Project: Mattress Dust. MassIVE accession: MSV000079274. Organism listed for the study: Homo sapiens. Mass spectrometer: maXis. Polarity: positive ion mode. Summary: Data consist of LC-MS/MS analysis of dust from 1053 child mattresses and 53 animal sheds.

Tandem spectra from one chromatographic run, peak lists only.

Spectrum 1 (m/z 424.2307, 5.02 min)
ABUNDANT (>25%):
424.2298
LESS ABUNDANT (5-25%):
367.2061, 349.1980
LOW ABUNDANCE (<5%):
368.2080

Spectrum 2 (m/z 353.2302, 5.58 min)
ABUNDANT (>25%):
353.2303
LESS ABUNDANT (5-25%):
351.2148
LOW ABUNDANCE (<5%):
133.0986

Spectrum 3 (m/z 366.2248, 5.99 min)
ABUNDANT (>25%):
366.2249
LESS ABUNDANT (5-25%):
309.2032, 291.1905
LOW ABUNDANCE (<5%):
310.2074, 292.1961

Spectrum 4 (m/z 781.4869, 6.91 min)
ABUNDANT (>25%):
428.2319, 411.2246, 410.2211
LESS ABUNDANT (5-25%):
781.4869, 429.2331, 412.2240, 394.2550
LOW ABUNDANCE (<5%):
410.4354, 395.2586, 384.2371

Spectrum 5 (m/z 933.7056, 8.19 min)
ABUNDANT (>25%):
635.4547, 355.2154, 339.1908, 337.2048, 319.1942
LESS ABUNDANT (5-25%):
636.4563, 618.4507, 617.4442, 599.4340, 373.2277, 356.2183, 351.1837, 338.2065, 320.1981
LOW ABUNDANCE (<5%):
637.4601, 632.4250, 631.4208, 615.4227, 600.4387, 374.2273, 370.1994, 369.1948, 340.1921

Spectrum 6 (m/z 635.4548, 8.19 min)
ABUNDANT (>25%):
355.2147, 339.1894, 337.2055, 319.1949
LESS ABUNDANT (5-25%):
373.2255, 338.2085, 335.2199, 320.1956
LOW ABUNDANCE (<5%):
617.4317, 356.2229, 340.1957, 335.1211

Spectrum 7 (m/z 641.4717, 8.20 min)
ABUNDANT (>25%):
343.2206
LESS ABUNDANT (5-25%):
347.2553, 344.2243, 341.1931, 340.1955, 339.1883, 325.2073

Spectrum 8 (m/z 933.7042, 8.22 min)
ABUNDANT (>25%):
635.4545, 617.4427, 373.2263, 355.2146, 337.2046, 319.1943
LESS ABUNDANT (5-25%):
637.4608, 636.4591, 618.4474, 599.4351, 374.2286, 356.2183, 343.2229, 339.1907, 338.2083, 320.1983
LOW ABUNDANCE (<5%):
633.4360, 632.4244, 631.4285, 619.4449, 600.4393, 370.1928, 369.1938, 351.1835, 340.1930

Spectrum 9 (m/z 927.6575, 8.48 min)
ABUNDANT (>25%):
632.4274, 631.4237
LESS ABUNDANT (5-25%):
633.4307, 371.2102, 354.2022, 353.1981, 335.1904
LOW ABUNDANCE (<5%):
372.2131, 336.1908

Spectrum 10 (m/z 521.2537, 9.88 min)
ABUNDANT (>25%):
521.2537
LESS ABUNDANT (5-25%):
493.2593, 462.2402, 449.2695
LOW ABUNDANCE (<5%):
494.2617

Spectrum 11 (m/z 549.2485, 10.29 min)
ABUNDANT (>25%):
549.2489
LESS ABUNDANT (5-25%):
547.4404, 503.2410, 490.2288, 489.2256
LOW ABUNDANCE (<5%):
477.2581, 462.2362

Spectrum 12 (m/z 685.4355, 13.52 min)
ABUNDANT (>25%):
685.4352
LESS ABUNDANT (5-25%):
497.2729
